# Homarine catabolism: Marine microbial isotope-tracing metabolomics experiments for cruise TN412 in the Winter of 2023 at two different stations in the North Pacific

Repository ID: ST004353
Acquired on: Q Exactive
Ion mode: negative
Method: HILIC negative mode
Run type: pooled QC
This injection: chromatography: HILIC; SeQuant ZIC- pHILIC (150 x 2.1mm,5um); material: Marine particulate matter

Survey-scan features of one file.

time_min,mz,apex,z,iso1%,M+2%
5.11,185.046,5.5e4,-,-,-
5.11,124.008,3.9e4,-,-,-
5.12,87.008,8.8e4,-,-,-
5.12,92.013,4.0e4,-,-,-
5.14,264.101,5.1e4,-,-,-
5.14,139.006,4.9e4,-,-,-
5.17,192.089,4.9e4,-,-,-
5.17,473.283,4.8e4,-,-,-
5.18,61.036,6.1e4,-,-,-
5.18,141.066,5.5e4,-,-,-
5.18,212.132,5.0e4,-,-,-
5.20,116.024,2.8e5,-,-,-
5.20,61.017,2.7e5,-,-,-
5.20,89.013,2.7e5,-,-,-
5.20,156.056,2.0e5,-,-,-
5.20,185.083,1.9e5,-,-,-
5.20,158.046,1.8e5,-,-,-
5.20,178.073,9.2e4,-,-,-
5.20,251.105,7.5e4,-,-,-
5.20,158.035,7.1e4,-,-,-
5.20,170.046,7.1e4,-,-,-
5.20,148.070,5.9e4,-,-,-
5.20,226.973,4.5e4,-,-,-
5.21,61.017,2.0e5,-,-,-
5.21,74.992,7.0e4,-,-,-
5.21,220.083,5.3e4,-,-,-
5.21,160.087,3.8e4,-,-,-
5.23,76.987,2.3e5,-,-,-
5.23,64.018,6.2e4,-,-,-
5.24,148.062,1.4e5,-,-,-
5.24,155.035,9.2e4,-,-,-
5.24,170.996,7.4e4,-,-,-
5.24,172.051,5.8e4,-,-,-
5.24,182.047,4.8e4,-,-,-
5.24,177.041,4.6e4,-,-,-
5.24,163.070,4.3e4,-,-,-
5.26,110.043,1.6e5,-,-,-
5.26,151.062,1.4e5,-,-,-
5.26,115.039,1.3e5,-,-,-
5.26,126.030,5.4e4,-,-,-
5.26,181.051,3.9e4,-,-,-
5.28,134.046,2.9e5,-,-,-
5.28,151.039,5.7e4,-,-,-
5.28,187.098,5.4e4,-,-,-
5.28,199.170,4.9e4,-,-,-
5.28,178.081,4.3e4,-,-,-
5.29,144.056,3.9e5,-,-,-
5.29,135.067,3.9e5,-,-,-
5.29,172.062,3.8e5,-,-,-
5.29,134.071,3.6e5,-,-,-
5.29,164.082,1.9e5,-,-,-
5.29,123.067,1.8e5,-,-,-
5.29,188.094,1.4e5,-,-,-
5.29,166.062,1.3e5,-,-,-
5.29,187.073,1.3e5,-,-,-
5.29,149.071,9.0e4,-,-,-
5.29,179.093,8.2e4,-,-,-
5.29,229.084,7.9e4,-,-,-
5.29,158.054,7.8e4,-,-,-
5.29,172.070,7.4e4,-,-,-
5.29,149.054,7.2e4,-,-,-
5.29,107.060,6.3e4,-,-,-
5.29,129.045,6.2e4,-,-,-
5.29,97.003,6.2e4,-,-,-
5.29,160.070,5.8e4,-,-,-
5.29,170.072,5.4e4,-,-,-
5.29,80.024,5.2e4,-,-,-
5.29,165.041,5.0e4,-,-,-
5.29,147.075,4.2e4,-,-,-
5.31,61.115,1.8e5,-,-,-
5.34,128.034,4.4e4,-,-,-
5.35,93.000,3.3e5,-,-,-
5.35,134.046,3.0e5,-,-,-
5.35,257.116,4.6e4,-,-,-
5.35,238.128,4.3e4,-,-,-
5.37,74.990,8.5e4,-,-,-
5.37,131.060,6.9e4,-,-,-
5.37,108.044,6.7e4,-,-,-
5.37,103.029,6.7e4,-,-,-
5.37,176.046,4.3e4,-,-,-
5.40,206.046,6.1e4,-,-,-
5.40,214.109,5.2e4,-,-,-
5.40,239.140,5.1e4,-,-,-
5.40,92.013,4.0e4,-,-,-
5.41,61.002,1.5e5,-,-,-
5.41,215.009,3.9e4,-,-,-
5.43,96.959,4.0e4,-,-,-
5.44,173.083,3.4e5,-,-,-
5.44,111.019,1.8e5,-,-,-
5.44,201.089,1.3e5,-,-,-
5.44,150.030,1.1e5,-,-,-
5.44,72.992,7.4e4,-,-,-
5.44,207.088,6.7e4,-,-,-
5.44,135.038,5.0e4,-,-,-
5.44,95.975,4.5e4,-,-,-
5.44,188.082,4.3e4,-,-,-
5.46,119.048,1.1e5,-,-,-
5.46,179.057,1.0e5,-,-,-
5.46,151.070,8.3e4,-,-,-
5.46,152.082,7.2e4,-,-,-
5.46,192.089,6.7e4,-,-,-
5.46,80.024,4.8e4,-,-,-
5.47,148.112,4.4e4,-,-,-
5.47,116.959,4.3e4,-,-,-
5.49,199.170,5.6e4,-,-,-
5.49,283.637,4.5e4,-,-,-
5.52,116.927,2.1e5,-,-,-
5.52,337.906,3.8e4,-,-,-
5.55,215.093,5.6e4,-,-,-
5.57,170.047,5.9e4,-,-,-
5.57,101.023,4.6e4,-,-,-
5.57,120.043,4.2e4,-,-,-
5.57,165.041,4.2e4,-,-,-
5.58,61.036,7.4e4,-,-,-
5.58,293.176,6.8e4,-,-,-
5.58,164.057,4.2e4,-,-,-
5.60,61.002,1.5e5,-,-,-
5.60,61.006,6.5e4,-,-,-
5.60,64.018,5.4e4,-,-,-
5.60,231.100,4.0e4,-,-,-
5.60,176.046,3.8e4,-,-,-
5.61,241.084,5.9e4,-,-,-
5.61,66.017,4.5e4,-,-,-
5.61,172.957,4.0e4,-,-,-
5.61,83.032,3.7e4,-,-,-
5.63,141.066,6.4e4,-,-,-
5.63,116.034,5.0e4,-,-,-
5.64,61.027,7.8e4,-,-,-
5.64,126.066,7.2e4,-,-,-
5.64,180.077,6.8e4,-,-,-
5.64,257.116,6.0e4,-,-,-
5.64,217.084,5.5e4,-,-,-
5.64,129.055,4.9e4,-,-,-
5.64,160.087,4.4e4,-,-,-
5.64,101.035,4.1e4,-,-,-
5.64,87.008,4.1e4,-,-,-
5.66,207.066,9.8e4,-,-,-
5.66,188.939,5.0e4,-,-,-
5.69,61.017,8.1e4,-,-,-
5.69,215.009,5.8e4,-,-,-
5.69,195.067,4.8e4,-,-,-
5.72,122.035,4.5e5,-,-,-
5.72,173.046,1.9e5,-,-,-
5.74,229.084,7.8e4,-,-,-
5.74,266.116,4.8e4,-,-,-
5.75,316.739,3.9e4,-,-,-
5.75,473.282,3.8e4,-,-,-
5.77,283.264,4.1e5,-,-,-
5.78,148.112,6.1e4,-,-,-
5.80,226.073,6.5e4,-,-,-
5.80,132.019,4.7e4,-,-,-
5.80,182.047,4.4e4,-,-,-
5.80,116.933,4.2e4,-,-,-
5.80,96.019,3.9e4,-,-,-
5.81,172.051,5.5e4,-,-,-
5.81,105.032,4.7e4,-,-,-
5.83,61.017,3.5e5,-,-,-
5.83,218.104,7.1e4,-,-,-
5.83,252.100,6.1e4,-,-,-
5.83,160.070,6.0e4,-,-,-
5.83,187.081,6.0e4,-,-,-
5.83,108.032,5.9e4,-,-,-
5.83,158.055,5.3e4,-,-,-
5.83,181.051,5.0e4,-,-,-
5.83,151.070,4.4e4,-,-,-
5.85,73.028,3.4e5,-,-,-
5.85,158.035,5.5e4,-,-,-
5.85,257.116,4.7e4,-,-,-
5.86,212.017,5.2e4,-,-,-
5.88,135.038,4.6e4,-,-,-
5.89,62.984,1.7e5,-,-,-
5.89,273.076,9.6e4,-,-,-
5.89,231.944,4.6e4,-,-,-
5.91,63.991,3.0e5,-,-,-
5.91,248.894,5.1e4,-,-,-
5.92,103.029,6.1e4,-,-,-
5.92,231.100,5.0e4,-,-,-
5.92,176.093,4.8e4,-,-,-
5.94,61.027,7.5e4,-,-,-
5.94,161.913,6.5e4,-,-,-
5.95,61.998,1.0e5,-,-,-
5.95,61.978,7.8e4,-,-,-
5.97,61.002,1.1e5,-,-,-
5.97,160.087,4.8e4,-,-,-
5.97,146.024,4.1e4,-,-,-
6.00,199.062,5.6e4,-,-,-
6.00,131.060,4.6e4,-,-,-
6.00,124.015,4.1e4,-,-,-
6.02,74.993,4.8e4,-,-,-
6.05,170.046,5.4e4,-,-,-
6.05,115.039,5.1e4,-,-,-
6.06,148.070,6.6e4,-,-,-
6.06,182.047,6.0e4,-,-,-
6.06,151.070,4.7e4,-,-,-
6.06,126.030,4.4e4,-,-,-
6.06,122.966,4.2e4,-,-,-
6.08,71.013,3.5e5,-,-,-
6.08,61.036,7.3e4,-,-,-
6.08,114.935,7.3e4,-,-,-
6.08,172.070,6.4e4,-,-,-
6.09,61.017,2.8e5,-,-,-
6.12,152.038,4.2e4,-,-,-
6.17,91.039,1.0e5,-,-,-
6.18,96.959,5.4e4,-,-,-
6.20,172.062,3.8e5,-,-,-
6.20,119.060,2.6e5,-,-,-
6.20,94.029,2.0e5,-,-,-
6.20,109.051,1.7e5,-,-,-
6.20,94.040,1.7e5,-,-,-
6.20,188.093,1.6e5,-,-,-
6.20,210.059,1.5e5,-,-,-
6.20,187.073,1.1e5,-,-,-
6.20,155.035,1.1e5,-,-,-
6.20,84.008,1.0e5,-,-,-
6.20,176.093,9.4e4,-,-,-
6.20,131.060,8.5e4,-,-,-
6.20,160.070,8.3e4,-,-,-
6.20,252.100,7.9e4,-,-,-
6.20,137.054,6.7e4,-,-,-
6.20,172.051,6.6e4,-,-,-
6.20,164.057,6.4e4,-,-,-
6.20,187.098,6.2e4,-,-,-
6.20,175.098,6.2e4,-,-,-
6.20,177.041,5.7e4,-,-,-
6.20,141.066,5.3e4,-,-,-
6.20,178.081,5.3e4,-,-,-
6.20,219.088,5.1e4,-,-,-
6.20,123.030,5.1e4,-,-,-
6.21,108.056,4.3e5,-,-,-
6.21,96.056,4.3e5,-,-,-
6.21,134.071,3.8e5,-,-,-
6.21,97.040,3.4e5,-,-,-
6.21,67.029,3.2e5,-,-,-
6.21,79.029,1.5e5,-,-,-
6.21,137.071,8.8e4,-,-,-
6.21,189.089,8.3e4,-,-,-
6.21,68.024,8.1e4,-,-,-
6.21,192.089,6.7e4,-,-,-
6.21,154.061,5.4e4,-,-,-
6.23,114.019,1.5e5,-,-,-
6.23,242.105,6.6e4,-,-,-
6.23,89.023,6.2e4,-,-,-
6.23,134.046,5.1e4,-,-,-
6.23,135.038,4.3e4,-,-,-
6.23,116.034,4.2e4,-,-,-
6.23,204.913,3.7e4,-,-,-
6.24,112.998,6.8e4,-,-,-
6.24,152.082,6.6e4,-,-,-
6.24,93.019,6.2e4,-,-,-
6.24,199.170,6.0e4,-,-,-
6.24,215.069,5.2e4,-,-,-
6.24,160.087,5.2e4,-,-,-
6.24,165.041,5.0e4,-,-,-
6.24,176.046,4.9e4,-,-,-
6.24,96.019,4.8e4,-,-,-
6.24,171.138,4.6e4,-,-,-
6.24,182.047,4.4e4,-,-,-
6.24,96.032,3.7e4,-,-,-
6.26,115.075,2.2e5,-,-,-
6.26,144.060,1.3e5,-,-,-
6.26,215.094,6.5e4,-,-,-
6.26,254.116,4.6e4,-,-,-
6.27,90.009,4.5e5,-,-,-
6.27,76.987,3.4e5,-,-,-
6.27,179.093,7.1e4,-,-,-
6.27,122.054,6.7e4,-,-,-
6.27,66.017,6.5e4,-,-,-
6.27,129.045,6.2e4,-,-,-
6.27,151.070,6.0e4,-,-,-
6.27,181.051,5.2e4,-,-,-
6.27,132.039,4.6e4,-,-,-
6.27,144.043,4.2e4,-,-,-
6.29,107.024,4.4e5,-,-,-
6.29,131.043,8.8e4,-,-,-
6.29,199.062,8.1e4,-,-,-
6.29,93.028,8.0e4,-,-,-
6.29,224.094,7.4e4,-,-,-
6.29,110.071,7.1e4,-,-,-
6.29,149.054,6.2e4,-,-,-
6.29,115.014,5.8e4,-,-,-
6.29,226.073,5.7e4,-,-,-
6.29,97.003,5.5e4,-,-,-
6.29,148.112,5.2e4,-,-,-
6.29,207.088,5.2e4,-,-,-
6.29,217.073,4.6e4,-,-,-
6.30,80.011,6.1e4,-,-,-
6.30,232.084,5.0e4,-,-,-
6.32,266.116,5.5e4,-,-,-
6.32,162.030,4.9e4,-,-,-
6.33,172.007,7.5e4,-,-,-
6.35,231.100,4.5e4,-,-,-
6.35,185.046,4.1e4,-,-,-
6.35,199.082,3.7e4,-,-,-
6.37,93.033,3.2e5,-,-,-
6.37,212.132,5.4e4,-,-,-
6.37,143.057,5.2e4,-,-,-
6.38,61.115,1.1e5,-,-,-
6.38,186.066,4.0e4,-,-,-
6.40,61.027,7.8e4,-,-,-
6.40,170.072,4.8e4,-,-,-
6.41,99.067,4.8e4,-,-,-
6.41,128.034,3.8e4,-,-,-
6.43,174.086,4.1e4,-,-,-
6.44,107.060,4.7e4,-,-,-
6.44,123.973,4.3e4,-,-,-
6.46,110.035,4.4e5,-,-,-
6.46,61.004,7.7e4,-,-,-
6.46,146.024,4.2e4,-,-,-
6.47,61.004,5.9e4,-,-,-
6.49,213.073,1.8e5,-,-,-
6.49,132.039,7.1e4,-,-,-
6.53,188.939,5.3e4,-,-,-
6.53,226.085,4.7e4,-,-,-
6.55,115.075,1.8e5,-,-,-
6.55,61.027,7.6e4,-,-,-
6.55,115.039,6.1e4,-,-,-
6.55,96.019,5.5e4,-,-,-
6.55,232.084,5.3e4,-,-,-
6.55,171.138,4.9e4,-,-,-
6.55,226.964,3.9e4,-,-,-
6.55,165.041,3.8e4,-,-,-
6.56,111.019,2.2e5,-,-,-
6.56,123.030,5.7e4,-,-,-
6.56,238.128,5.1e4,-,-,-
6.56,240.089,4.3e4,-,-,-
6.58,108.019,2.8e5,-,-,-
6.58,139.050,1.2e5,-,-,-
6.58,96.044,8.4e4,-,-,-
6.58,187.081,7.3e4,-,-,-
6.58,159.030,7.1e4,-,-,-
6.58,64.005,6.5e4,-,-,-
6.58,112.059,5.3e4,-,-,-
6.59,158.054,6.2e4,-,-,-
6.59,151.039,6.0e4,-,-,-
6.62,111.019,2.1e5,-,-,-
6.62,217.084,5.6e4,-,-,-
6.62,82.048,5.3e4,-,-,-
6.62,135.038,4.9e4,-,-,-
6.64,215.105,7.1e4,-,-,-
6.64,160.087,5.0e4,-,-,-
6.64,282.111,4.9e4,-,-,-
6.65,135.970,7.1e4,-,-,-
6.65,92.013,3.8e4,-,-,-
6.67,214.081,1.6e5,-,-,-
6.67,207.066,6.0e4,-,-,-
6.67,80.916,4.3e4,-,-,-
6.68,185.046,6.9e4,-,-,-
6.68,197.083,6.4e4,-,-,-
6.68,176.046,6.1e4,-,-,-
6.68,103.029,5.7e4,-,-,-
6.68,219.088,5.3e4,-,-,-
6.68,170.072,5.0e4,-,-,-
6.68,165.041,4.5e4,-,-,-
6.70,251.105,6.1e4,-,-,-
6.70,293.176,5.6e4,-,-,-
6.70,148.112,4.6e4,-,-,-
6.70,195.067,4.4e4,-,-,-
6.72,132.039,7.4e4,-,-,-
6.72,170.047,6.8e4,-,-,-
6.72,269.116,5.4e4,-,-,-
6.72,116.034,5.1e4,-,-,-
6.72,97.051,5.1e4,-,-,-
6.72,144.043,5.1e4,-,-,-
6.72,222.078,4.7e4,-,-,-
6.72,199.098,4.7e4,-,-,-
6.73,148.070,7.0e4,-,-,-
6.73,132.019,5.7e4,-,-,-
6.73,199.170,4.9e4,-,-,-
6.73,105.032,4.4e4,-,-,-
6.73,153.077,3.8e4,-,-,-
6.75,211.073,1.1e5,-,-,-
6.75,164.071,7.8e4,-,-,-
6.75,283.637,4.9e4,-,-,-
6.76,188.082,4.6e4,-,-,-
6.78,146.071,4.2e5,-,-,-
6.78,89.013,2.9e5,-,-,-
6.78,119.060,2.5e5,-,-,-
6.78,184.062,1.9e5,-,-,-
6.78,107.037,1.9e5,-,-,-
6.78,122.071,1.4e5,-,-,-
6.78,196.062,1.2e5,-,-,-
6.78,215.093,7.7e4,-,-,-
6.78,182.047,7.4e4,-,-,-
6.78,164.057,6.8e4,-,-,-
6.78,149.035,5.0e4,-,-,-
6.78,149.071,4.5e4,-,-,-
6.78,232.084,3.9e4,-,-,-
6.79,162.078,2.5e5,-,-,-
6.79,135.055,2.2e5,-,-,-
6.79,213.089,1.9e5,-,-,-
6.79,137.046,1.1e5,-,-,-
6.79,164.065,7.6e4,-,-,-
6.79,180.077,6.8e4,-,-,-
6.79,176.093,6.0e4,-,-,-
6.79,96.959,5.2e4,-,-,-
6.79,184.007,4.8e4,-,-,-
6.79,123.038,4.3e4,-,-,-
6.79,181.051,4.2e4,-,-,-
6.81,226.073,6.5e4,-,-,-
6.81,215.068,5.3e4,-,-,-
